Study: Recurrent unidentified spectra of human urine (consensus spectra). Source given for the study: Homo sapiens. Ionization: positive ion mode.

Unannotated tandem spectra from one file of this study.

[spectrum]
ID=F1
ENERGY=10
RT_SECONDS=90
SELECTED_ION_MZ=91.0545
m/z	Intensität
65.0388	26
91.0545	999

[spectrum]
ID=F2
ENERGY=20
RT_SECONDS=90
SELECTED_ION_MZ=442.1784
m/z	Intensität
114.0662	11
182.1180	22
183.1211	14
226.0684	12
239.1003	57
244.0791	17
267.0589	86
345.1269	73
398.1824	13
442.1786	999

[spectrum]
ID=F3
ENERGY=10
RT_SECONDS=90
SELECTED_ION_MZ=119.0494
m/z	Intensität
91.0547	344
119.0495	999

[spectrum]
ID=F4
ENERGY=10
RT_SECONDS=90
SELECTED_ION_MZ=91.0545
m/z	Intensität
65.0389	25
91.0545	999

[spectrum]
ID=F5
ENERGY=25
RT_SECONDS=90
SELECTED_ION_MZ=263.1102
m/z	Intensität
58.0650	14
84.0443	6
85.0283	10
88.0392	9
130.0498	9
148.0604	9
167.9272	7
185.0556	8
235.9168	6
263.1102	999

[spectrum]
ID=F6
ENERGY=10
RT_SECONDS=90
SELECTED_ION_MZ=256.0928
m/z	Intensität
97.0283	8
125.0709	8
134.0270	10
226.0713	7
238.0711	6
256.0930	999

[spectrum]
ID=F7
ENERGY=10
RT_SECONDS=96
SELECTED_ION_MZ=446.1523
m/z	Intensität
314.1098	999
386.9876	28
404.9981	14
446.1522	450

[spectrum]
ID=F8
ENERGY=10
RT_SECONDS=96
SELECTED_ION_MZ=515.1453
m/z	Intensität
182.0814	67
295.1232	44
316.1034	142
325.0566	14
334.1134	27
339.1126	12
471.1551	205
481.5055	11
497.0614	11
515.1453	999

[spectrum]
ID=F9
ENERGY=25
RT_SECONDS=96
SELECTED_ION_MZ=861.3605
m/z	Intensität
129.1026	999
186.1241	661
187.0717	166
189.0871	211
257.1612	765
258.1093	346
288.0827	160
317.1831	225
417.1251	299
488.1635	183

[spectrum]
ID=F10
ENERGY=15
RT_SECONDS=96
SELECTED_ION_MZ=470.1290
m/z	Intensität
110.0597	42
132.1018	52
136.0755	35
165.0544	64
178.2239	28
182.0811	999
324.0594	30
330.0459	20
395.0776	29
452.0308	64

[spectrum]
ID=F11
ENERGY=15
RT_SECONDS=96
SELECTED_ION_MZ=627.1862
m/z	Intensität
117.1286	28
182.0815	999
192.8152	34
211.9047	29
286.3258	33
295.8962	29
305.9725	32
332.3309	29
339.1287	29
518.5963	30

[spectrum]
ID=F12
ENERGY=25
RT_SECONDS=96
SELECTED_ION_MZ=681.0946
m/z	Intensität
298.0239	70
316.0339	151
342.0135	196
360.0245	999
372.0612	95
378.0353	944
390.0715	230
402.0638	106
489.0680	72
507.0783	166
